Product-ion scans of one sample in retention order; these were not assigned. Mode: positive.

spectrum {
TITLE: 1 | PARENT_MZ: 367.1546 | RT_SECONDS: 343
m/z	abundance
91.0527	0.07
133.0948	0.05
137.0831	0.04
139.1134	0.04
151.1096	0.06
155.0478	0.04
231.0052	0.05
244.0448	0.06
255.0111	0.04
264.1107	0.05
323.1656	0.05
365.1356	1.00
365.1846	0.07
367.1503	0.13
}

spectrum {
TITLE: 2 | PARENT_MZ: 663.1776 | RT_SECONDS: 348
m/z	abundance
107.0513	0.09
210.1324	0.10
227.2045	0.10
247.1356	0.10
302.7581	0.08
335.2170	0.08
337.1037	1.00
338.1106	0.18
339.1230	0.14
365.1248	0.08
365.2400	0.08
368.7965	0.08
455.3242	0.09
626.8897	0.09
}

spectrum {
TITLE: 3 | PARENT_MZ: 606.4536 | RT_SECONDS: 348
m/z	abundance
169.0789	0.10
228.1344	0.11
240.1502	0.11
289.6841	0.14
291.1274	0.10
325.1595	0.11
337.1062	0.16
340.3583	0.20
365.1295	0.15
416.3764	0.15
496.8117	0.10
597.9404	0.38
598.4339	0.26
606.4520	1.00
}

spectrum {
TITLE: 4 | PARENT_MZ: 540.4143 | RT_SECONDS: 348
m/z	abundance
147.1185	0.09
251.1713	0.08
296.3312	0.08
337.1015	0.08
360.3096	0.09
402.3439	0.09
465.8788	0.09
504.4398	0.09
508.0218	0.10
517.4518	0.08
531.8984	0.71
532.3993	0.43
532.8904	0.12
540.4103	1.00
}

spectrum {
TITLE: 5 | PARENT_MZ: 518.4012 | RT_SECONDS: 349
m/z	abundance
177.1139	0.19
204.1620	0.17
292.2139	0.27
346.7924	0.15
369.3016	0.17
402.3511	0.17
488.3861	0.16
509.8829	1.00
510.3828	0.81
510.8866	0.46
515.2887	0.17
516.3669	0.19
516.4595	0.21
518.3975	0.81
}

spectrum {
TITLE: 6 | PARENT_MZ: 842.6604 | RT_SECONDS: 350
m/z	abundance
121.0716	0.08
131.0864	0.10
141.0879	0.09
149.0954	0.08
159.0718	0.08
252.1398	0.08
283.3274	0.08
292.2128	0.15
296.3382	0.17
392.2313	0.08
497.7944	0.08
567.3225	0.09
579.3092	0.08
842.6532	1.00
}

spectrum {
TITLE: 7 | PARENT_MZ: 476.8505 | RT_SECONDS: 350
m/z	abundance
149.0947	0.10
151.1465	0.10
242.1263	0.10
244.1662	0.10
308.2926	0.13
339.2895	1.00
340.2978	0.15
346.7780	0.11
441.7901	0.09
458.3444	0.11
465.8617	0.35
466.3698	0.25
467.3533	0.09
476.8469	0.73
}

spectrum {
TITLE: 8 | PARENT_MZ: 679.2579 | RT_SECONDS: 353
m/z	abundance
171.1430	0.06
184.0717	0.06
246.1926	0.06
277.1468	0.06
287.7416	0.06
317.1747	0.09
335.1858	0.12
337.1058	1.00
338.1088	0.27
341.2437	0.16
365.1364	0.72
366.1380	0.12
368.8051	0.07
677.3367	0.07
}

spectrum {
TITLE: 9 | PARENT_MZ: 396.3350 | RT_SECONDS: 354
m/z	abundance
91.0622	0.09
133.0852	0.33
177.1141	0.14
189.0840	0.08
195.1254	0.08
229.2124	0.13
239.1499	0.40
240.1569	0.13
273.2436	0.11
335.2810	0.13
369.2863	0.08
379.3037	1.00
380.3067	0.29
396.3317	0.12
}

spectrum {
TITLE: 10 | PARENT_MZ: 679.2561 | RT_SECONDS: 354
m/z	abundance
125.8562	0.10
149.1340	0.09
150.0654	0.10
266.1696	0.09
280.7261	0.11
337.1057	0.84
338.1089	0.19
339.1084	0.15
365.1347	1.00
366.1405	0.45
411.2780	0.10
654.9841	0.09
661.3240	0.10
676.9887	0.14
}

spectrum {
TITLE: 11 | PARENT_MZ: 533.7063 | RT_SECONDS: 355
m/z	abundance
231.2318	0.27
239.1437	0.27
323.3443	0.32
343.2014	0.31
362.1302	1.00
424.3061	0.42
503.1348	0.69
504.1350	0.36
522.8961	0.46
523.4356	0.31
530.4122	0.79
531.3100	0.35
531.3954	0.39
531.9005	0.92
}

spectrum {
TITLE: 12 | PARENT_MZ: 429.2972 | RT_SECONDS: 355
m/z	abundance
135.0492	0.07
173.0757	0.08
182.1138	0.14
196.0914	0.21
259.1679	0.08
261.1594	0.08
272.1878	0.08
275.1743	0.07
323.2014	0.08
355.2291	0.08
380.6586	0.10
409.2404	0.08
419.7318	0.08
429.2918	1.00
}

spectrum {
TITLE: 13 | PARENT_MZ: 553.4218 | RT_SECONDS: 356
m/z	abundance
127.1129	0.07
133.0856	0.11
193.1518	0.07
353.2199	0.07
378.2228	0.09
468.3110	0.09
518.4444	0.08
535.3177	0.08
544.9066	0.67
545.3981	0.29
546.4154	0.11
550.9670	0.07
551.3452	0.13
553.4166	1.00
}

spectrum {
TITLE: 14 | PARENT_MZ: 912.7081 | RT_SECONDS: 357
m/z	abundance
143.0784	0.10
235.1086	0.08
248.1800	0.08
255.1761	0.08
309.3385	0.08
322.3454	0.25
391.2549	0.08
424.2880	0.11
468.3128	0.18
516.3953	0.08
663.4424	0.09
775.2304	0.10
777.8398	0.08
912.6979	1.00
}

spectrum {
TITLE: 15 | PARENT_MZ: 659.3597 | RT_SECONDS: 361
m/z	abundance
109.0643	0.06
118.9675	0.06
147.0799	0.07
235.1271	0.06
295.2261	0.06
297.2451	0.06
317.2061	0.09
320.1883	0.06
363.1874	0.07
365.1348	1.00
366.1402	0.23
429.3010	0.05
485.3199	0.07
608.3862	0.12
}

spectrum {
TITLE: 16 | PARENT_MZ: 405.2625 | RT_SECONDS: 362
m/z	abundance
105.0320	0.14
163.0765	0.28
164.0773	0.04
227.1956	0.05
243.0590	0.06
256.7158	0.05
265.1912	0.05
275.2074	0.07
345.1839	0.05
352.0849	0.05
365.1383	0.10
366.1370	0.07
367.1310	0.06
405.2604	1.00
}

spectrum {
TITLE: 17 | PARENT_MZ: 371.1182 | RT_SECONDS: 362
m/z	abundance
105.0340	1.00
106.0378	0.16
150.9867	0.10
163.0095	0.12
163.0741	0.75
179.1812	0.09
190.9989	0.16
217.0138	0.09
295.0293	0.11
309.0955	0.10
310.0945	0.15
311.0931	0.10
368.1458	0.11
371.1134	0.57
}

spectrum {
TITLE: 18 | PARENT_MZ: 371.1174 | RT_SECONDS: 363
m/z	abundance
105.0331	0.91
163.0756	1.00
164.0771	0.13
165.9961	0.10
188.0166	0.12
203.0127	0.12
209.0042	0.13
213.0359	0.10
253.0170	0.13
293.0343	0.20
309.0967	0.18
310.0979	0.12
333.2072	0.10
369.1178	0.39
}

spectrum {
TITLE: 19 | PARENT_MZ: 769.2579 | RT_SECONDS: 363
m/z	abundance
105.0318	0.21
162.0444	0.09
197.0124	0.21
198.0203	0.09
295.0963	0.10
365.1353	0.14
367.1424	0.13
399.1127	0.10
427.1045	1.00
427.7206	0.09
428.1170	0.35
429.1085	0.10
445.1147	0.25
447.1210	0.13
}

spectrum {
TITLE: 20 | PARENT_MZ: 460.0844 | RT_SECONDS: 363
m/z	abundance
105.0335	0.23
107.0491	0.19
135.0806	0.37
163.0747	0.31
173.0952	0.23
191.1070	1.00
192.1116	0.36
235.1349	0.12
253.1442	0.16
309.2072	0.35
310.0564	0.21
323.1658	0.24
324.1677	0.15
414.0777	0.13
}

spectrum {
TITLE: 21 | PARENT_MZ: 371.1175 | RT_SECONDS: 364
m/z	abundance
105.0324	1.00
163.0757	0.69
164.0795	0.15
178.1368	0.11
253.9899	0.10
293.0328	0.17
295.0468	0.11
310.0980	0.33
311.0651	0.11
351.2535	0.10
352.6709	0.10
355.2743	0.10
369.1316	0.10
371.1154	0.67
}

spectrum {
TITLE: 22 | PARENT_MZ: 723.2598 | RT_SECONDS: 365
m/z	abundance
167.1020	0.03
365.1335	0.05
366.1352	0.03
381.1089	1.00
382.1121	0.39
383.1090	0.14
}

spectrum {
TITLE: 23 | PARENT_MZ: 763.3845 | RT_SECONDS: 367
m/z	abundance
146.9817	0.05
221.0526	0.03
321.1440	0.08
365.1349	0.17
366.1396	0.04
421.2323	1.00
422.2379	0.25
423.2341	0.04
436.0862	0.04
437.0840	0.05
}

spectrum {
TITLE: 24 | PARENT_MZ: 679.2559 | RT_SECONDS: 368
m/z	abundance
118.0930	0.03
121.1065	0.04
200.7968	0.04
319.2053	0.05
337.1026	0.33
338.1105	0.06
343.2103	0.04
365.1353	1.00
366.1367	0.31
367.1446	0.07
}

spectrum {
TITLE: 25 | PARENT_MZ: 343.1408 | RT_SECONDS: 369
m/z	abundance
105.0336	0.45
106.0397	0.04
163.0758	1.00
164.0755	0.14
327.0534	0.03
}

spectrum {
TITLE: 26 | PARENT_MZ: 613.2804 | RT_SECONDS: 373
m/z	abundance
163.0761	0.09
170.1172	0.10
201.1662	0.09
211.0556	0.10
255.1064	0.09
273.1826	0.10
302.1451	0.13
322.1586	0.09
335.1237	1.00
336.1286	0.47
337.1030	0.28
425.3103	0.08
431.1814	0.10
456.6856	0.11
}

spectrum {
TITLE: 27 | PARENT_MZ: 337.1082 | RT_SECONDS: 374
m/z	abundance
97.9632	0.05
134.9569	0.04
197.0898	0.04
199.0092	0.04
212.1257	0.04
215.1217	0.05
221.1153	0.10
239.0547	0.04
257.1429	0.04
273.1115	0.05
291.1220	0.07
316.1849	0.04
335.1250	0.53
337.1047	1.00
}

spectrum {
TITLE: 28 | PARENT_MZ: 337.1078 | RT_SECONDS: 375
m/z	abundance
103.0696	0.05
117.0023	0.05
139.0759	0.06
139.1134	0.05
243.2133	0.05
275.1546	0.05
298.1404	0.05
304.1817	0.06
311.1402	0.04
314.1302	0.05
316.1784	0.06
327.8684	0.05
335.1279	0.18
337.1051	1.00
}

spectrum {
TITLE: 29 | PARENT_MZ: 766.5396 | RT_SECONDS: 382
m/z	abundance
107.0842	0.09
109.0684	0.08
121.0649	0.09
133.0908	0.08
155.0676	0.07
177.1060	0.08
196.1391	0.08
353.1861	0.08
375.2050	0.08
402.4157	0.11
433.2604	0.08
719.0114	0.08
749.5121	0.20
766.5291	1.00
}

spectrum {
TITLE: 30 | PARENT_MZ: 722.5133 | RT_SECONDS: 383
m/z	abundance
121.0633	0.08
122.0672	0.08
133.0867	0.09
135.0793	0.12
177.1165	0.12
184.0818	0.10
221.1372	0.09
291.2275	0.08
316.1950	0.08
379.1512	0.14
380.1600	0.09
705.4789	0.16
706.4807	0.13
722.5053	1.00
}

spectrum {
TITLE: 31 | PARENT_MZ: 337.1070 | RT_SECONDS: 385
m/z	abundance
95.0842	0.07
141.0666	0.07
151.0950	0.13
190.0010	0.08
207.0971	0.09
261.0728	0.08
313.8273	0.08
321.2850	0.07
335.1807	0.14
335.2176	0.05
335.2535	0.08
337.1049	1.00
}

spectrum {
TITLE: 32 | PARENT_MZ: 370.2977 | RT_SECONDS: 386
m/z	abundance
121.0663	0.08
133.0874	0.08
147.0858	0.08
165.0913	0.17
209.1167	0.07
227.1274	1.00
228.1324	0.11
229.1327	0.11
285.1274	0.06
291.2380	0.07
352.3164	0.10
354.1212	0.06
368.2770	0.14
368.4089	0.07
}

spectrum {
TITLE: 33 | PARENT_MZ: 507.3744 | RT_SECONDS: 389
m/z	abundance
133.0857	0.23
255.1415	0.13
276.1582	0.13
339.2903	0.14
414.7576	0.17
429.3186	0.27
498.7840	0.13
498.8541	1.00
499.3618	0.74
499.8490	0.26
501.3350	0.44
501.8391	0.27
502.3275	0.14
505.8625	0.24
}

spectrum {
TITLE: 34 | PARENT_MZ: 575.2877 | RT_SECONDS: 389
m/z	abundance
149.0582	0.10
163.0761	0.11
165.0906	0.05
167.0686	0.05
177.1246	0.06
331.9781	0.06
337.1042	0.10
359.7063	0.05
369.1682	0.05
419.1743	0.07
428.3007	0.06
455.3461	0.08
573.4019	0.11
575.2807	1.00
}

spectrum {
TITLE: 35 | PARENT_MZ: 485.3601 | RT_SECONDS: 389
m/z	abundance
102.0669	0.18
133.0862	0.29
377.2175	0.16
392.7518	0.26
393.2518	0.24
462.3242	0.16
469.3444	0.16
476.8424	1.00
477.3446	0.45
479.3165	0.72
479.8221	0.23
480.3149	0.23
482.4035	0.21
483.4112	0.18
}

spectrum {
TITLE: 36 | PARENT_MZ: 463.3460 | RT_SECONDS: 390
m/z	abundance
102.0652	0.18
133.0910	0.15
210.1136	0.14
362.2177	0.14
370.7421	0.14
446.3253	0.14
446.8250	0.16
454.8279	1.00
455.3298	0.47
455.8293	0.19
457.3092	0.47
457.8125	0.21
461.8362	0.29
463.3447	0.82
}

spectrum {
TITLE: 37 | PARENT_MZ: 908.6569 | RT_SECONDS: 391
m/z	abundance
131.0818	0.09
133.0916	0.08
134.0876	0.10
180.1165	0.11
189.0486	0.09
219.0911	0.09
288.0521	0.09
413.2281	0.09
493.3198	0.09
681.3578	0.10
683.2326	0.10
891.6261	0.19
893.6135	0.11
908.6502	1.00
}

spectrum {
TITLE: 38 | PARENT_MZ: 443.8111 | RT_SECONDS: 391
m/z	abundance
133.0865	0.24
221.1401	0.13
254.1411	0.13
340.7102	0.13
351.7130	0.14
432.8172	0.62
433.3170	0.23
433.8185	0.21
435.2933	1.00
435.7940	0.63
436.2997	0.16
441.3262	0.21
441.8287	0.22
443.8107	0.67
}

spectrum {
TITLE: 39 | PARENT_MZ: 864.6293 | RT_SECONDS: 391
m/z	abundance
91.0679	0.04
133.0886	0.04
177.1129	0.04
215.9098	0.04
221.1447	0.04
257.2542	0.04
309.1850	0.04
467.1202	0.03
635.9576	0.04
650.3627	0.04
786.5762	0.04
847.6085	0.06
862.6171	0.04
864.6280	1.00
}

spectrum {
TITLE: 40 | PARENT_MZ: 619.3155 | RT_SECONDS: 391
m/z	abundance
141.1186	0.05
142.9439	0.05
210.1094	0.05
239.0844	0.13
287.1534	0.06
304.1645	0.05
319.2237	0.06
499.3591	0.23
500.3627	0.07
515.3522	0.10
540.3579	0.06
580.8702	0.05
617.4175	0.07
619.3099	1.00
}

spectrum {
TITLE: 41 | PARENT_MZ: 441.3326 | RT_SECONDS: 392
m/z	abundance
133.0884	0.57
210.1094	0.49
265.1606	0.42
272.2701	0.38
340.7058	0.43
348.7294	0.40
351.2011	0.44
421.3494	0.42
432.8146	1.00
433.3186	0.42
433.8137	0.56
435.2956	0.86
435.7973	0.59
439.3713	0.42
}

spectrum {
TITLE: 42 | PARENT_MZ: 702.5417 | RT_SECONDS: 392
m/z	abundance
106.0397	0.07
133.0849	0.08
249.1307	0.07
265.1664	0.09
271.2704	0.07
365.1299	0.11
366.1489	0.07
388.2018	0.07
619.3048	0.12
685.5009	0.09
686.5173	0.08
687.5115	0.07
700.5187	0.14
702.5363	1.00
}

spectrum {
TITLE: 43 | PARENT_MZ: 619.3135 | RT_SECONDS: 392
m/z	abundance
142.9377	0.07
167.1328	0.03
209.0961	0.04
237.0751	0.04
239.0885	0.04
243.1574	0.03
265.1571	0.06
499.3598	0.12
525.8221	0.04
539.4170	0.06
600.4742	0.05
616.4951	0.09
617.4521	0.04
619.3084	1.00
}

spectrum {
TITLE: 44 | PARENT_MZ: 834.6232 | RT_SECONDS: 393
m/z	abundance
133.0836	0.06
177.1140	0.09
257.0535	0.09
309.1884	0.16
365.1572	0.06
415.2512	0.06
467.3134	0.07
681.0930	0.07
683.4454	0.06
817.5854	0.25
818.6252	0.09
828.0533	0.07
832.6075	0.13
834.6135	1.00
}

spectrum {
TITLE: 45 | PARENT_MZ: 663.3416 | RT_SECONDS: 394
m/z	abundance
133.0936	0.04
239.0846	0.04
338.0988	0.05
363.2462	0.05
365.1339	0.04
499.3625	0.04
543.3918	0.27
544.3833	0.05
563.4222	0.05
583.3818	0.04
583.4423	0.05
659.5144	0.05
660.5114	0.08
663.3354	1.00
}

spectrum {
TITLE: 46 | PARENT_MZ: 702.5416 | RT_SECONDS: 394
m/z	abundance
111.1169	0.04
221.1325	0.05
243.1481	0.04
365.1299	0.05
371.2221	0.04
503.3020	0.04
587.4130	0.04
603.3992	0.04
605.4208	0.24
606.4347	0.09
685.5039	0.15
686.5081	0.06
693.9901	0.04
702.5381	1.00
}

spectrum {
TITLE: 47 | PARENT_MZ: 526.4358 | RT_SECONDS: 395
m/z	abundance
133.0865	0.28
177.1133	0.17
183.2116	0.13
221.1403	0.15
290.7309	0.11
295.6910	0.09
315.2887	0.18
327.1953	0.34
372.6642	0.10
428.2570	0.18
509.4038	1.00
510.4086	0.26
518.2003	0.11
524.8382	0.12
}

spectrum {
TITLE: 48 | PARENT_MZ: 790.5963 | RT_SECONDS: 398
m/z	abundance
133.0853	0.05
134.1037	0.02
221.1352	0.02
265.1628	0.03
335.0352	0.02
441.2625	0.03
485.3200	0.02
591.3637	0.03
693.4754	0.02
758.4777	0.02
773.5574	0.14
774.5738	0.09
788.1494	0.02
790.5900	1.00
}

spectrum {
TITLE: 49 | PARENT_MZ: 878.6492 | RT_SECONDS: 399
m/z	abundance
269.1624	0.04
316.3166	0.04
399.3056	0.05
472.2994	0.04
524.2461	0.04
543.2476	0.04
555.0769	0.05
725.8626	0.04
781.5175	0.08
832.1091	0.04
847.4518	0.04
861.6248	0.09
862.6161	0.04
878.6411	1.00
}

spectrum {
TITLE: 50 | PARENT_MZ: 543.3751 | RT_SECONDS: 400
m/z	abundance
125.1391	0.07
141.1634	0.08
182.1169	0.09
186.1132	0.07
245.1426	0.07
285.0098	0.07
310.1709	0.13
354.2041	0.16
393.1965	0.07
480.4879	0.08
491.3479	0.07
541.3508	0.09
541.8330	0.16
543.3742	1.00
}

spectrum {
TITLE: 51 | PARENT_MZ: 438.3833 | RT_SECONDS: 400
m/z	abundance
113.1345	0.10
133.0858	0.42
151.1049	0.11
177.1132	0.16
228.2338	0.10
239.1483	0.63
240.1510	0.09
271.2589	0.13
315.2928	0.12
339.2972	0.16
406.7791	0.09
421.3522	1.00
422.3588	0.24
438.3799	0.25
}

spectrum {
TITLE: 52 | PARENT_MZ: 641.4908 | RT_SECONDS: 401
m/z	abundance
117.0905	0.11
133.0849	0.21
177.1115	0.20
221.1372	0.10
309.1769	0.13
325.1984	1.00
326.1995	0.16
337.1036	0.88
338.1104	0.19
341.1727	0.19
342.1747	0.11
459.2776	0.24
460.2819	0.13
641.4849	0.41
}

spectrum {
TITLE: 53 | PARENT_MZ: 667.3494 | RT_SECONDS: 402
m/z	abundance
91.0565	0.06
157.1044	0.06
199.1186	0.07
325.1971	0.59
326.2021	0.18
365.1365	1.00
366.1415	0.39
367.1417	0.07
372.1378	0.07
463.2522	0.07
659.3933	0.06
663.4709	0.57
664.4708	0.91
665.4686	0.26
}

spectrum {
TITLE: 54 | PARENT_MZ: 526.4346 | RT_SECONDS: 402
m/z	abundance
133.0863	0.09
177.1118	0.13
183.2079	0.07
221.1385	0.21
283.1702	0.06
309.1931	0.06
315.2866	0.06
327.2018	0.78
328.1999	0.07
494.3223	0.06
509.4035	0.90
510.4048	0.31
512.4268	0.06
526.4312	1.00
}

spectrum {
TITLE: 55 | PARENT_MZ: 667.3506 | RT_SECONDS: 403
m/z	abundance
113.0195	0.08
193.1241	0.08
208.1513	0.08
221.1443	0.09
233.1768	0.08
325.1969	0.60
326.2000	0.13
365.1349	0.75
366.1404	0.26
494.8219	0.08
527.7933	0.08
663.4683	0.62
664.4691	1.00
665.4638	0.36
}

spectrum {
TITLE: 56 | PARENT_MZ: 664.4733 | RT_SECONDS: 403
m/z	abundance
132.0874	0.06
146.0930	0.06
169.1022	0.06
173.1359	0.06
178.1234	0.06
197.0869	0.06
303.2218	0.07
325.1992	0.23
365.1357	0.35
366.1429	0.08
482.2760	0.06
660.5135	0.07
662.4495	0.09
664.4696	1.00
}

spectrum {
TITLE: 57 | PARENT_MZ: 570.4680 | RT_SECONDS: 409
m/z	abundance
133.0868	0.25
177.1102	0.22
183.2095	0.22
221.1388	0.15
265.1656	0.12
271.2620	0.08
309.1877	0.07
315.2876	0.07
353.2129	0.09
371.2269	0.56
372.2342	0.16
553.4301	1.00
554.4300	0.38
555.4346	0.11
}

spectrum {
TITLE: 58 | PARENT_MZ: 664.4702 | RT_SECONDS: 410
m/z	abundance
103.0554	0.08
191.1069	0.08
224.9295	0.09
231.0595	0.08
287.2257	0.08
325.1888	0.12
337.1119	0.14
338.1048	0.11
383.1840	0.08
415.2672	0.08
503.8582	0.08
604.0779	0.08
644.3474	0.08
664.4680	1.00
}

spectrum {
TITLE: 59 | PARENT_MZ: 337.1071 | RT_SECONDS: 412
m/z	abundance
195.0269	0.06
295.2177	0.06
309.8983	0.06
337.1045	1.00
}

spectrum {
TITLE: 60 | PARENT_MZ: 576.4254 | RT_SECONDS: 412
m/z	abundance
133.0833	0.17
149.1317	0.17
215.1813	0.14
257.1937	0.15
283.2557	0.19
298.1608	0.15
338.1463	0.15
419.1455	0.17
472.8004	0.18
526.3646	0.16
554.2056	0.17
573.4806	0.16
574.4999	0.15
576.4168	1.00
}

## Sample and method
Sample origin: Homo sapiens
Instrument: maXis
Material: skin swab
Dataset: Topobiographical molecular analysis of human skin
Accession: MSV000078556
